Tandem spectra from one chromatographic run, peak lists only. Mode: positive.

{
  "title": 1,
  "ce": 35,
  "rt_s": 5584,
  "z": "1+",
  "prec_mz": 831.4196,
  "Mz": [813.4093,745.5718,799.5563,812.4499,761.7560,688.3618,802.1278,767.4172,487.1619,685.5253,507.4816,535.1867,714.4551,727.5782,776.6561,553.1012,647.4559,521.5135,623.5649,803.7297,786.5667,551.5248,787.4496,496.5541,668.0368,573.6382,675.8690,529.2479,611.9162,495.5297,707.5356,518.5827,731.3461,523.4698,762.7877,667.2774],
  "ab": [999,662,234,217,168,163,154,146,144,134,128,124,124,122,113,111,111,111,108,105,97,96,95,95,91,89,88,87,87,87,84,83,83,82,82,81]
}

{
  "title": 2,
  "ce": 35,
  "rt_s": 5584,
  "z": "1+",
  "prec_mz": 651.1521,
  "Mz": [271.1223,519.2596,633.4505,433.1130,565.1978,632.4373,475.1783],
  "ab": [999,569,58,58,55,48,23]
}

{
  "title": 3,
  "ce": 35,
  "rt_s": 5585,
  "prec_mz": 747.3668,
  "Mz": [584.4456,729.6221,469.3195,728.6080,519.5173,604.5090,535.3877,439.7038,687.7728,437.2717,605.6807,733.7479,711.5327,379.3439,600.4870,575.6659,641.3469,391.6954,363.2515,452.3646,649.6210,329.2018,556.3600,517.9281,661.5616,319.3009,689.2736,547.3739,679.3656,531.4966,703.6126,361.2374,520.3667,542.2059,461.5588,685.5964],
  "ab": [999,617,580,573,343,266,242,230,200,184,182,175,174,167,164,150,145,142,137,137,132,131,127,126,125,122,120,119,118,109,106,103,101,101,101,101]
}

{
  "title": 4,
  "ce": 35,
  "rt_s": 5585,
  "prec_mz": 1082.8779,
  "Mz": [787.6151,1009.5449,452.3250,756.2289,757.1173,900.5342,977.7579,689.3955,778.6013,918.6389,952.2600,1012.0583,804.7347,796.7670,722.7095,795.5839,676.5966,1025.7858,882.8077,654.5352,790.9425,902.1387,319.1805,754.3889,644.0120,998.1807,760.4264,982.6510,966.3722,699.0391,1024.1963,561.5159,510.1469],
  "ab": [999,947,941,874,846,780,691,636,621,534,510,456,398,386,362,355,314,289,280,278,251,195,188,185,167,163,155,154,145,141,131,124,124]
}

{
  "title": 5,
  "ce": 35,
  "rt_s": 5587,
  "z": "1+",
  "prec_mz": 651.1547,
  "Mz": [271.0645,519.2230,475.1550,433.1852,633.2879,565.2607,632.5447,403.0833],
  "ab": [999,651,74,62,59,58,52,32]
}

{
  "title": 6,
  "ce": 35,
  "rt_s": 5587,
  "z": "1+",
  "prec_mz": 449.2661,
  "Mz": [431.3273,337.3133,333.1905,391.3242,168.9484,389.3873,263.2601,402.8803,413.3611,287.0976,307.2202,349.3513,361.2496,245.2631,432.4331,393.4124,375.3953,347.3046,405.1682,249.2190,297.2256,145.0680,371.2652,341.0910,303.2218,408.3197,367.1990,265.7687,386.9980,385.4273,165.0259,321.2061,345.1724],
  "ab": [999,161,119,93,79,77,58,53,50,44,43,40,40,38,35,33,31,31,31,30,29,29,28,26,25,24,23,21,21,20,20,20,20]
}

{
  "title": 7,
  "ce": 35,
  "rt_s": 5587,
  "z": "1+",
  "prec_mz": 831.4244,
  "Mz": [813.6093,812.5536,745.3129,799.4191,507.4703,667.4610,553.5702,603.6760,673.5270,679.1466,656.6209,552.9165,713.3127,687.3235,581.2263,787.6760,753.3730,809.3404,487.5319,757.6321,649.5262,519.3682,795.2408,491.5239,466.4954,587.6835,771.4488,707.5469,309.8901,427.2625,535.3194,362.9729,561.3122,770.7234,796.9884,530.5630],
  "ab": [999,497,257,209,201,184,138,127,125,120,93,88,86,84,83,78,77,74,73,72,71,70,68,67,66,65,64,62,57,54,53,53,47,47,46,46]
}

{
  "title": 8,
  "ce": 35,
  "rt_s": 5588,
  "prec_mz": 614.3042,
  "Mz": [555.3774,595.4824,553.3810,596.4734,554.4141,597.5165,569.5634,567.4743,307.2831,539.4373,583.5074,582.5493,551.6088,577.2912,571.4148,485.5048,473.4201,441.4745,565.2705,425.2864,429.9520,289.3390,290.8096,577.9660,546.4534,552.4180,294.9734,584.2886,511.4776,363.4011,469.2660,585.9250,549.5693,525.4979,501.4888,285.3264],
  "ab": [999,785,608,568,391,213,189,158,151,145,142,128,119,114,106,98,98,96,93,88,87,85,79,75,73,73,72,70,69,69,69,69,64,63,63,59]
}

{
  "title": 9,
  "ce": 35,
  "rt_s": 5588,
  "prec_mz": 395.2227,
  "Mz": [297.1256,279.1794,377.4012,348.2961,359.2424],
  "ab": [999,338,98,32,27]
}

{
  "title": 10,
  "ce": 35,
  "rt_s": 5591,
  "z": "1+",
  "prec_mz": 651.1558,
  "Mz": [271.1498,519.1673,633.4249,433.1121,565.1459,632.5412,403.1371,475.1681],
  "ab": [999,694,64,53,51,51,40,31]
}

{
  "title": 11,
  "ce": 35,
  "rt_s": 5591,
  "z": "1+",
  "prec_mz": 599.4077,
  "Mz": [581.6245,507.4455,221.2544,563.4840,580.7896,391.4053,525.5436,275.0695,543.4224,263.2426,203.0728,299.2873,369.3154,209.1380,281.2986,363.1676,419.4341,489.3739,401.3082,233.1668,553.3339,237.2409,235.2157,207.0915,374.4059,425.2271,441.4065,562.8228,373.3441,261.2533,329.2522,195.0527,413.3831,247.2502,445.2889,541.4553],
  "ab": [999,935,307,210,193,108,96,95,87,81,79,79,77,76,71,65,65,65,64,63,63,60,59,57,55,55,53,53,51,50,50,49,49,48,48,46]
}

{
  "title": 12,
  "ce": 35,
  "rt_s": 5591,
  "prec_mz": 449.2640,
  "Mz": [431.1314,337.3480,263.2645,333.0631,413.3736,347.1710,169.0910,389.3887,432.6993,431.9529,287.0551,385.4111,335.1465,405.4575,403.4086,235.2730,387.3823,173.1521,388.3745,417.7439],
  "ab": [999,91,54,52,47,39,39,39,39,36,35,30,30,30,29,29,22,21,21,20]
}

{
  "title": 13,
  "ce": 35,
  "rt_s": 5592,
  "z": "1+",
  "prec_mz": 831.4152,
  "Mz": [813.5378,667.3431,507.4750,812.4238,745.5628,799.5524,581.3253,785.6735,553.4715,757.2921,777.0352,787.4730,649.3238,665.7361,733.5073,668.9090,524.3763,685.3659,794.3449,770.3002,719.6197,717.6536,755.6002,761.4267,455.3220,675.5331,460.4974,477.7846,415.1835,584.7247,794.9501,425.2884,747.7585,554.1161,603.0707,518.3115],
  "ab": [999,416,362,318,311,238,225,223,207,203,201,158,154,150,127,118,110,99,98,96,94,93,90,89,88,87,84,84,80,78,78,77,76,73,72,72]
}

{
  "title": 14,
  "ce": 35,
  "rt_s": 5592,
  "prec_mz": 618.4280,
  "Mz": [599.4973,600.4871,601.4255,582.3018,572.3600,308.1250,525.6198,562.3308,360.3977,221.2081,369.1572,299.2924,571.5656,514.5240,432.0166,265.2834,233.1653,585.6277,586.6797,564.6598,513.2166,208.9828,225.2254,581.2392,353.8284,439.4199,317.1390,365.1812,349.4013,573.7475,557.5905,237.2061,519.4872,395.2678,321.9283,281.2401],
  "ab": [999,921,526,410,298,241,216,183,159,145,133,127,119,118,118,114,110,110,108,97,97,96,94,93,92,91,91,89,88,87,82,82,81,80,78,76]
}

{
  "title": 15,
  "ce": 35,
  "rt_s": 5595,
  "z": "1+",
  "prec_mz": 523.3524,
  "Mz": [505.4693,506.4647,185.0191,186.0997],
  "ab": [999,802,441,46]
}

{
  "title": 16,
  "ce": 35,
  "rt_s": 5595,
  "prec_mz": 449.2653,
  "Mz": [431.2459,430.4708,337.3297,391.3125,413.1946,245.2069,375.2501,333.2643,416.9011,393.3614,263.1256,169.0778,432.4463,403.2107,373.2480,388.3492,319.2372,384.4229,387.4516,187.0869,390.3702,405.3875,195.2295],
  "ab": [999,264,159,80,77,58,57,55,43,41,39,34,31,30,26,25,24,23,23,23,22,22,20]
}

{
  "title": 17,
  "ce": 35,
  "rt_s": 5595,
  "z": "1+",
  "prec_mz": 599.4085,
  "Mz": [507.5080,581.4825,580.5505,221.1128,391.2861,563.6536,525.2816,441.1307,235.1894,365.2985,281.3110,377.4550,299.3368,562.9052,453.4066,427.3833,209.2612,263.2543,567.5374,273.2501,443.3776,501.5273,319.3420,197.1148,401.3248,203.1364,553.1246,417.2665,351.3807,211.2009,487.4257,347.2922,425.1757,283.2734,335.3505,225.1248],
  "ab": [999,883,316,290,238,178,110,90,79,78,74,71,70,70,70,68,66,62,62,57,55,55,54,53,53,52,51,50,50,50,49,49,48,46,46,45]
}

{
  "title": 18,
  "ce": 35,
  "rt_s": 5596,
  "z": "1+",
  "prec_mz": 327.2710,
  "Mz": [310.2538,309.2354,249.2505,213.2141,143.0297,128.9415,227.0713,228.1310,299.3265,282.2571,94.9396,281.2933,291.2562,214.2199,97.0548,109.0419,155.1562,123.0245,110.9872,131.0913,136.9200,199.1785,144.1599,157.0894,169.2033,140.9917,130.1084,300.2687,241.1869],
  "ab": [999,779,96,90,74,72,71,58,46,46,44,44,44,42,40,40,39,37,37,29,29,29,28,27,26,26,25,23,21]
}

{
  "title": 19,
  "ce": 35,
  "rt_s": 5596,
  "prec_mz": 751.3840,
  "Mz": [589.3663,571.4375,733.5740,732.6993,706.9677,586.1762,497.5258,705.2748,663.2292,479.5849,471.3380,339.1685,655.4107,455.3284,563.5253,463.1894,318.1822,565.4653,669.3732,689.1551],
  "ab": [999,296,105,99,54,30,29,29,29,28,27,26,25,23,22,22,21,21,21,21]
}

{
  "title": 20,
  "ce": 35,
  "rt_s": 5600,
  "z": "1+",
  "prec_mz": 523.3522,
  "Mz": [505.4468,506.4584,185.0193,186.0974],
  "ab": [999,633,443,41]
}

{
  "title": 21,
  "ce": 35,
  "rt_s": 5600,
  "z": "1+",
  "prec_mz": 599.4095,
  "Mz": [581.4540,507.4827,221.0907,563.4083,391.3231,580.4371,209.1845,419.4669,525.5764,263.1832,287.2737,373.1868,377.2380,387.2851,582.3354,571.4279,203.1532,433.4020,305.3812,441.3146,327.3707,341.2094,489.5198,539.2662,425.3491,281.2286,233.2794,427.2794,493.4677,247.2408,553.8591,457.4595,197.1837,538.4057,543.6705,343.1061],
  "ab": [999,955,360,246,234,152,112,112,111,106,94,94,91,90,86,83,78,78,69,69,69,66,66,66,65,65,63,61,61,60,59,59,58,57,56,54]
}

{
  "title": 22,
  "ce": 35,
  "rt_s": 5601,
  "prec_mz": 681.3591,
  "Mz": [301.0937,549.1595,663.4442,509.3358,662.6389,286.1572,620.7043,583.5840,621.6027,345.4061,644.4689,350.3867,635.1055,429.4108,595.3345,257.1145,433.1663,431.3511,619.4463,571.3560,477.1996,567.3290,408.2336,448.7145,402.4303,513.3376,665.8522,435.4269,462.8799,648.5059,623.3205,617.6051,605.3052,499.4202,640.9263,537.5961],
  "ab": [999,455,194,110,101,80,69,59,54,43,41,40,39,38,36,36,34,33,31,31,30,30,29,28,28,28,28,27,26,26,25,23,23,22,22,22]
}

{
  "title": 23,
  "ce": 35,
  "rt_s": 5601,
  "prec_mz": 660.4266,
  "Mz": [642.4983,463.4255,641.4250,229.2671,627.6483,628.5552,501.3510,602.6475,364.1345,462.3729,604.4014,227.1998,468.3582,574.4985,623.9150,614.8741,599.4971,607.4480,472.4105,539.8967,333.7962,584.5883,568.9952,423.2500,349.2515,345.1873,613.4473,565.7518,395.4572,505.3334,223.2473,406.5004,600.8563,558.8370,451.1702,577.4438],
  "ab": [999,276,247,192,167,160,146,127,124,121,120,119,106,105,103,99,94,88,87,87,85,85,83,81,79,77,76,76,74,74,73,69,68,67,66,66]
}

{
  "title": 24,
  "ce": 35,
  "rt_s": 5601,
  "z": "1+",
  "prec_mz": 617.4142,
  "Mz": [599.4550,600.4851,601.4379,582.5197,419.3240,308.0415,525.4037,255.1149,221.1151,562.4307,572.2726,544.2208,571.4290,559.6468,365.3355,375.3683,490.4147,383.3885,581.5367,526.5815,233.2840,573.5623,431.3912,560.6672,516.0543,488.4813,335.3505,409.3251,299.3333,319.3424,247.1819,537.2728,337.3660,429.3519,396.4410,353.9203],
  "ab": [999,634,593,288,248,239,226,192,185,180,142,113,95,94,93,92,92,87,86,86,82,81,80,74,73,71,70,67,65,63,63,62,62,61,58,58]
}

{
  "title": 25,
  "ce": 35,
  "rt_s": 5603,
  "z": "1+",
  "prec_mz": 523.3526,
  "Mz": [505.4197,185.0717],
  "ab": [999,272]
}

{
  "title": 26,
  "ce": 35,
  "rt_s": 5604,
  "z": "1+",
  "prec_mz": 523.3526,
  "Mz": [505.4472,506.4636,185.0220,186.1218],
  "ab": [999,979,496,51]
}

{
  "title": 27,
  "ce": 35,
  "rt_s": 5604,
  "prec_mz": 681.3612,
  "Mz": [301.2068,549.2355,663.3985,509.4714,662.5475,286.2101,595.1545,607.5980,623.5519,551.3462,351.2225,463.1599,605.3636,539.4844,366.2170,387.4628,637.4633,433.2374,368.1546,217.1203,557.3824,644.6023,599.5693,381.2024,635.4812,470.4528,649.5084,267.2157,437.1849,343.1915,499.0491,324.2866,606.5792,658.2337,624.3768,621.4443],
  "ab": [999,402,348,162,127,93,92,79,74,68,53,50,49,46,44,40,39,39,37,36,35,34,34,33,32,31,31,31,30,30,29,29,29,28,27,26]
}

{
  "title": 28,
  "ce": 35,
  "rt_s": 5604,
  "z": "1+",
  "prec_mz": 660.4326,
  "Mz": [642.2393,463.4274,643.6092,625.9509,443.4066,600.6611,616.8923,422.2300,521.2917,597.5157,615.6933,601.4786,631.4930,505.3931,650.7803,607.3886,429.3271,628.3752,373.4412,573.5028,565.5281,197.2174,275.2751,567.4689,255.3107,614.2888,416.4808,558.4788,228.1522,645.6951,285.0258,480.4184,569.7618,241.2284,557.5394,613.4677],
  "ab": [999,252,244,169,150,149,141,139,137,129,111,108,106,103,100,97,94,92,91,80,78,76,76,75,75,73,67,67,64,62,60,59,58,57,56,55]
}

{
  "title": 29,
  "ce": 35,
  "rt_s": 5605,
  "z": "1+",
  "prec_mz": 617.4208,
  "Mz": [599.4799,598.5983,525.4315,557.3569,431.3632,221.1258,524.5820,581.4854,559.6310,556.5965,571.5115,377.3524,331.3426,573.4360,309.2016,365.3904,247.2014,195.1754,209.0547,234.2235,542.9003,229.2604,263.2399,356.3688,379.3224,394.9633,389.1204,499.5612,523.9559,491.5819,498.8419,586.5695,530.4075,600.2019,413.3685,409.4041],
  "ab": [999,314,229,204,200,183,153,146,145,136,105,89,85,78,70,64,64,62,61,58,55,55,54,54,53,52,49,49,49,48,48,48,47,47,46,45]
}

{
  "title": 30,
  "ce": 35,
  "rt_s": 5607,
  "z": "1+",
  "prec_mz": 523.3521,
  "Mz": [505.4207,185.0860],
  "ab": [999,319]
}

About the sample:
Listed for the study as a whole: Petroselinum crispum, blank sample
Acquired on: LTQ-FT (Thermo Fisher Scientific)
This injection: organism: Petroselinum crispum; treatment: cultivation shelf grown, 15N labeled; cultivar: Paramount; tissue: shoot
Dataset: LC-MS analysis of parsley
